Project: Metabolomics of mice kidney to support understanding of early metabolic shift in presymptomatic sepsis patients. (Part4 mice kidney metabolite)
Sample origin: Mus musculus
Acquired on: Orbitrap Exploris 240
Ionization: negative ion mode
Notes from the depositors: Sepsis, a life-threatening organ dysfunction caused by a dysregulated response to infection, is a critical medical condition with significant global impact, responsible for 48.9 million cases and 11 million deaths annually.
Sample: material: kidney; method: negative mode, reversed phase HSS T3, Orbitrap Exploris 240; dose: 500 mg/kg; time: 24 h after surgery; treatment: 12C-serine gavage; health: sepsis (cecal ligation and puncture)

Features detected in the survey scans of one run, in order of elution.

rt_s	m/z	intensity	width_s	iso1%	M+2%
89	260.089	2.2e5	3	-	-
89	266.088	2.1e5	3	9	-
89	417.917	2.0e5	4	25	-
89	214.989	1.8e5	3	-	-
89	345.088	1.7e5	3	-	-
89	329.044	1.6e5	3	-	-
89	486.975	1.5e5	3	-	-
89	101.024	1.2e5	5	-	-
89	308.971	1.2e5	6	-	-
89	300.990	1.1e5	3	-	-
89	267.994	1.1e5	3	-	-
89	249.958	1.0e5	4	-	-
89	352.997	9.3e4	3	-	-
89	318.007	7.1e4	3	-	-
89	241.926	6.6e4	4	-	-
89	416.053	5.9e4	3	-	-
89	317.020	9.7e4	3	-	-
89	237.062	6.8e4	3	-	-
90	195.051	3.1e5	4	6	-
90	187.019	2.1e5	3	-	-
90	131.035	1.5e5	3	-	-
90	263.038	1.3e5	4	-	-
91	247.963	3.8e5	3	-	-
91	157.872	3.0e5	4	-	-
91	239.930	2.8e5	3	-	-
91	277.904	1.8e5	3	-	-
91	183.879	1.0e5	3	-	-
91	219.009	9.3e4	3	-	-
91	271.915	9.1e4	3	-	-
91	159.869	7.3e4	5	-	-
91	207.837	3.1e5	3	-	-
91	197.808	2.9e5	4	-	-
91	205.840	2.8e5	4	-	-
91	344.947	2.3e5	5	7	52
91	195.811	2.2e5	4	-	-
91	199.805	1.4e5	4	-	-
91	163.847	1.3e5	4	-	-
91	161.850	1.3e5	5	-	-
91	257.819	1.1e5	5	-	-
91	183.848	1.1e5	6	-	-
91	311.884	8.8e4	4	-	-
91	238.875	7.4e4	4	-	-
91	185.845	7.0e4	6	-	-
91	354.976	6.9e4	3	-	-
91	134.988	6.8e4	5	-	-
91	170.833	6.7e4	7	-	-
91	380.924	6.6e4	3	-	-
91	382.921	6.5e4	3	-	-
92	217.866	3.8e5	3	-	-
92	127.870	3.8e5	3	-	-
92	271.105	2.6e5	3	11	-
92	227.894	2.5e5	3	-	-
92	137.899	2.0e5	3	-	-
92	197.902	1.9e5	3	-	-
92	219.845	1.5e5	5	-	-
92	255.822	1.3e5	5	-	-
92	221.843	1.3e5	5	-	-
92	209.834	9.4e4	5	-	-
92	229.874	9.0e4	3	-	-
92	180.974	7.8e4	7	-	-
92	123.902	7.0e4	4	-	-
92	239.903	6.1e4	3	-	-
92	126.881	5.7e4	7	-	-
93	198.936	3.9e5	56	-	-
93	116.929	3.0e5	7	-	-
93	129.936	2.7e5	3	-	-
93	159.078	2.3e5	2	-	-
93	336.092	2.1e5	3	-	-
93	153.982	2.1e5	2	-	-
93	222.098	2.0e5	3	-	-
93	258.075	1.9e5	3	-	-
93	192.034	1.8e5	2	-	-
93	233.078	1.2e5	3	-	-
93	272.027	1.2e5	2	-	-
93	101.941	1.2e5	5	-	-
93	233.042	1.1e5	3	-	-
93	229.987	1.0e5	4	-	-
93	590.195	1.0e5	3	-	-
93	302.055	9.8e4	3	-	-
93	144.923	9.7e4	3	-	-
93	173.926	9.7e4	4	-	-
93	85.947	9.4e4	3	-	-
93	246.110	8.7e4	3	-	-
93	337.039	8.7e4	3	-	-
93	274.985	7.9e4	3	-	-
93	143.936	6.1e4	5	-	-
93	191.050	4.1e5	2	-	-
93	261.073	3.4e5	3	-	-
93	243.062	3.4e5	2	-	-
93	142.999	3.3e5	3	-	-
93	111.009	2.7e5	3	-	-
93	203.068	2.6e5	3	-	-
93	162.982	2.5e5	19	-	-
93	219.099	2.3e5	3	-	-
93	229.083	2.1e5	2	-	-
93	260.089	2.0e5	3	-	-
93	248.071	2.0e5	4	-	-
93	185.057	1.7e5	2	-	-
93	303.131	1.5e5	4	-	-
93	229.048	1.2e5	3	-	-
93	377.049	1.1e5	2	-	-
93	322.114	1.0e5	2	-	-
93	128.035	9.9e4	3	-	-
93	345.214	9.9e4	2	-	-
93	261.025	8.5e4	2	-	-
93	347.121	7.5e4	2	-	-
93	413.034	6.2e4	3	-	-
93	242.151	6.0e4	2	-	-
93	205.035	5.8e4	3	-	-
94	287.002	4.4e5	3	-	-
94	129.019	3.5e5	3	-	-
94	254.015	3.1e5	3	-	-
94	208.986	2.3e5	3	-	-
94	355.009	2.0e5	3	-	-
94	103.004	1.1e5	3	-	-
94	85.030	1.1e5	3	-	-
94	210.983	8.7e4	3	-	-
94	289.937	7.2e4	3	-	-
94	236.005	7.0e4	3	-	-
94	250.003	6.5e4	3	-	-
95	290.088	4.2e5	3	11	-
95	315.885	3.0e5	2	-	-
95	317.882	1.9e5	3	-	-
95	253.131	1.4e5	3	-	-
95	279.908	7.9e4	3	-	-
95	424.110	7.4e4	2	-	-
95	325.041	6.7e4	3	-	-
95	333.027	5.8e4	3	-	-
96	331.948	3.1e5	3	-	-
96	71.014	2.0e5	5	-	-
96	227.937	1.2e5	3	-	-
96	232.939	9.8e4	3	-	-
96	222.910	9.3e4	4	-	-
96	319.947	8.1e4	3	-	-
96	320.955	6.9e4	2	-	-
96	72.993	5.6e4	3	-	-
97	221.902	3.0e5	5	-	-
97	125.018	2.9e5	3	-	-
97	257.879	2.1e5	4	-	-
97	228.081	1.5e5	3	-	-
97	119.035	1.5e5	3	-	-
97	215.937	1.4e5	5	-	-
97	259.876	1.3e5	5	-	-
97	159.011	8.2e4	4	-	-
97	390.870	6.9e4	4	-	-
97	207.051	1.2e5	3	-	-
97	177.913	9.6e4	5	-	-
97	339.838	9.5e4	6	19	-
100	116.929	2.2e5	4	-	-
100	197.808	2.1e5	11	-	-
100	195.811	1.8e5	11	-	-
100	257.819	1.6e5	11	-	-
100	255.822	1.5e5	11	-	-
100	219.845	2.1e5	11	-	-
100	221.842	1.4e5	11	-	-
100	317.937	9.9e4	4	-	-
100	287.926	9.6e4	4	-	-
100	319.934	7.2e4	4	-	-
100	289.923	6.7e4	3	-	-
103	100.934	3.2e5	6	-	-
103	270.911	1.8e5	3	-	-
103	146.046	1.3e5	4	-	-
103	272.908	1.3e5	3	-	-
103	199.805	9.8e4	11	-	-
103	280.939	8.7e4	4	-	-
104	116.929	2.6e5	5	-	-
104	129.936	2.4e5	5	-	-
104	161.850	2.2e5	10	-	-
104	163.847	2.1e5	10	-	-
104	209.834	1.7e5	10	-	-
104	219.863	1.4e5	10	-	-
104	187.874	1.3e5	9	-	-
104	199.899	1.3e5	10	-	-
104	101.941	1.3e5	26	-	-
104	238.875	1.1e5	10	-	-
104	144.923	1.0e5	5	-	-
104	293.885	1.0e5	9	-	-
104	173.926	1.0e5	4	-	-
104	189.871	9.3e4	10	-	-
104	265.890	9.0e4	6	-	-
104	85.947	8.2e4	4	-	-
104	123.878	8.1e4	10	-	-
104	148.879	7.9e4	11	-	-
104	228.846	7.9e4	10	-	-
104	213.873	7.5e4	9	-	-
104	165.844	7.5e4	9	-	-
104	275.919	7.0e4	9	-	-
104	283.856	6.7e4	9	-	-
104	143.884	6.5e4	9	-	-
104	119.908	6.5e4	3	-	-
104	91.912	5.9e4	9	-	-
105	197.902	4.1e5	9	-	-
105	163.941	1.6e5	11	-	-
105	123.902	1.4e5	26	-	-
105	179.936	1.2e5	11	-	-
105	153.913	1.1e5	9	-	-
105	223.901	1.1e5	14	-	-
105	133.907	8.5e4	10	-	-
105	303.913	8.2e4	7	-	-
105	102.934	7.4e4	54	-	-
105	248.904	7.4e4	9	-	-
105	274.859	7.4e4	13	17	-
106	201.136	4.1e5	3	8	-
106	155.874	2.3e5	4	-	-
106	229.874	1.5e5	11	-	-
106	157.872	1.5e5	4	-	-
106	136.863	1.4e5	5	-	-
106	336.859	9.7e4	4	-	-
106	511.793	9.5e4	10	24	-
106	239.903	9.2e4	11	-	-
106	465.787	8.3e4	10	28	-
106	307.856	8.3e4	11	-	-
106	170.833	7.2e4	12	-	-
106	134.865	3.8e5	4	-	-
106	170.871	1.2e5	20	-	-
106	136.910	1.0e5	20	-	-
106	180.973	8.6e4	12	-	-
106	256.955	7.1e4	12	-	-
106	172.868	7.1e4	25	-	-
106	238.858	5.7e4	4	-	-
107	231.871	6.9e4	10	-	-
107	185.093	5.9e4	4	-	-
108	342.087	8.0e4	3	-	-
109	116.929	2.1e5	7	-	-
109	251.115	1.1e5	3	-	-
109	307.000	9.5e4	4	-	-
109	223.109	7.3e4	3	-	-
110	419.933	4.3e5	4	22	6
110	251.973	3.6e5	3	-	-
110	133.014	3.2e5	4	-	-
110	330.072	3.2e5	3	-	-
110	349.119	2.9e5	3	9	-
110	517.134	1.9e5	3	-	-
110	303.005	1.9e5	3	-	-
110	241.944	1.8e5	3	-	-
110	232.931	1.6e5	11	-	-
110	286.062	1.6e5	3	-	-
110	491.006	1.5e5	3	-	-
110	188.941	1.3e5	6	-	-
110	324.036	1.2e5	3	-	-
110	253.970	1.2e5	3	-	-
110	653.939	1.1e5	3	38	-
110	243.942	1.1e5	3	-	-
110	335.076	1.1e5	3	-	-
110	242.015	9.8e4	3	-	-
110	103.920	9.2e4	5	-	-
110	89.941	8.2e4	3	-	-
110	303.114	7.9e4	3	-	-
110	529.085	7.9e4	3	-	-
110	323.047	7.8e4	3	-	-
110	229.937	7.6e4	10	-	-
110	349.058	7.0e4	3	-	-
110	376.077	6.9e4	3	-	-
110	215.996	6.8e4	3	-	-
110	218.013	6.5e4	3	-	-
110	479.005	6.5e4	2	-	-
110	286.082	6.2e4	3	-	-
110	168.963	5.9e4	3	-	-
110	87.925	5.9e4	5	-	-
110	215.009	5.8e4	3	-	-
110	157.931	5.7e4	10	-	-
110	400.055	3.9e5	4	16	-
110	446.061	2.9e5	4	20	-
110	278.049	1.4e5	3	-	-
110	373.927	1.3e5	4	25	-
110	198.994	9.6e4	3	-	-
110	208.972	9.0e4	3	-	-
110	232.041	8.1e4	4	-	-
110	345.045	8.0e4	3	-	-
110	205.968	7.7e4	3	-	-
110	116.072	7.6e4	4	-	-
110	258.999	6.4e4	4	-	-
110	319.961	6.0e4	4	-	-
110	269.014	5.8e4	3	-	-
110	234.007	5.8e4	3	-	-
111	276.139	3.3e5	3	11	-
111	250.965	2.4e5	5	-	-
111	240.937	1.8e5	5	-	-
111	143.935	1.3e5	15	-	-
111	242.934	1.1e5	5	-	-
111	582.866	9.7e4	5	25	-
111	252.962	8.3e4	5	-	-
111	276.913	7.7e4	3	-	-
111	273.972	7.4e4	5	-	-
111	436.032	6.2e4	4	-	-
111	349.868	5.8e4	14	-	-
112	328.982	1.9e5	5	29	-
112	285.103	9.2e4	3	-	-
112	318.953	8.9e4	5	-	-
112	374.987	7.4e4	3	-	-
112	278.910	6.1e4	5	-	-
112	158.908	5.9e4	8	-	-
112	213.918	5.7e4	3	-	-
112	304.869	1.9e5	28	-	-
113	356.099	3.0e5	3	15	-
113	348.859	1.9e5	28	-	-
113	323.029	9.4e4	3	-	-
113	233.078	7.6e4	3	-	-
113	243.099	6.7e4	3	-	-
115	337.998	2.6e5	3	10	29
115	348.026	2.2e5	3	-	-
115	173.093	1.3e5	3	-	-
115	291.992	6.7e4	3	-	-
115	303.029	6.7e4	3	-	-
115	208.029	6.3e4	2	-	-
115	187.861	6.9e4	8	-	-
116	160.842	4.3e5	8	3	97
116	272.958	1.4e5	3	-	-
116	258.978	1.4e5	3	-	-
116	164.836	1.4e5	8	-	-
116	126.881	1.2e5	15	-	-
116	304.984	1.1e5	3	-	-
116	128.035	1.0e5	3	-	-
116	170.833	9.8e4	13	-	-
116	284.926	9.3e4	3	-	-
116	463.923	9.2e4	3	-	-
116	183.848	9.1e4	8	-	-
116	256.955	8.8e4	13	-	-
116	134.988	8.4e4	14	-	-
116	305.992	8.4e4	3	-	-
116	128.878	8.1e4	14	-	-
116	339.838	7.8e4	8	18	-
116	185.845	6.3e4	8	-	-
116	299.919	6.3e4	12	-	-
116	168.836	5.8e4	15	-	-
116	192.034	5.7e4	3	-	-
116	320.903	5.6e4	3	-	-
116	338.085	5.6e4	3	-	-
117	178.018	7.0e4	3	-	-
117	116.035	6.3e4	4	-	-
117	238.858	5.6e4	8	-	-
117	333.121	1.6e5	3	21	-
117	244.167	1.5e5	3	-	-
117	171.077	7.1e4	5	-	-
117	250.929	5.9e4	3	-	-
118	119.035	1.7e5	4	-	-
118	243.900	1.5e5	3	-	-
118	255.822	1.4e5	13	-	-
118	245.897	7.9e4	3	-	-
119	100.934	4.5e5	4	-	-
119	317.937	4.1e5	4	9	56
119	144.923	1.1e5	7	-	-
119	173.926	1.0e5	8	-	-
119	119.908	8.2e4	4	-	-
119	265.851	6.0e4	12	-	-
120	137.899	3.6e5	14	-	-
120	116.929	2.4e5	8	-	-
120	199.899	1.4e5	11	-	-
120	239.903	1.0e5	13	-	-
120	511.793	8.5e4	13	29	-
120	148.879	8.0e4	13	-	-
120	283.856	6.0e4	9	-	-
120	169.907	5.8e4	7	-	-
120	248.904	5.8e4	13	-	-
120	270.157	5.7e4	3	-	-
121	155.874	2.1e5	13	-	-
121	229.874	1.8e5	12	-	-
121	257.914	5.6e4	13	-	-
122	219.845	2.6e5	12	-	-
122	221.842	1.7e5	12	-	-
122	257.819	1.4e5	13	-	-
122	157.872	1.4e5	12	-	-
122	180.900	1.1e5	13	-	-
122	336.859	7.5e4	14	-	-
122	231.871	6.8e4	12	-	-
122	197.902	3.8e5	13	-	-
122	163.847	2.5e5	7	-	-
122	161.850	2.5e5	8	-	-
122	197.808	2.2e5	13	-	-
122	209.834	2.0e5	8	-	-
122	195.811	1.6e5	13	-	-
122	187.874	1.6e5	6	-	-
122	189.871	1.1e5	7	-	-
122	238.875	1.1e5	11	-	-
122	199.805	1.0e5	11	-	-
122	293.885	9.3e4	6	-	-
122	213.873	9.2e4	7	-	-
122	223.902	8.6e4	13	-	-
122	265.890	8.5e4	6	-	-
122	165.844	8.4e4	6	-	-
122	123.878	8.3e4	9	-	-
122	228.846	7.9e4	11	-	-
122	143.884	6.5e4	7	-	-
123	153.913	1.1e5	11	-	-
123	133.907	7.7e4	13	-	-
123	275.919	6.5e4	12	-	-
123	303.913	6.1e4	11	-	-
125	199.978	3.5e5	4	-	-
125	241.974	3.5e5	4	23	-
125	225.957	2.9e5	4	-	-
125	99.926	2.1e5	4	-	-
125	245.966	1.7e5	3	-	-
125	201.957	1.6e5	5	-	-
125	174.963	1.4e5	2	-	-
125	157.968	9.6e4	4	-	-
125	156.952	7.6e4	3	-	-
125	127.957	6.0e4	4	-	-
126	232.976	2.9e5	4	-	-
126	229.952	2.5e5	4	11	13
126	187.978	2.5e5	4	-	-
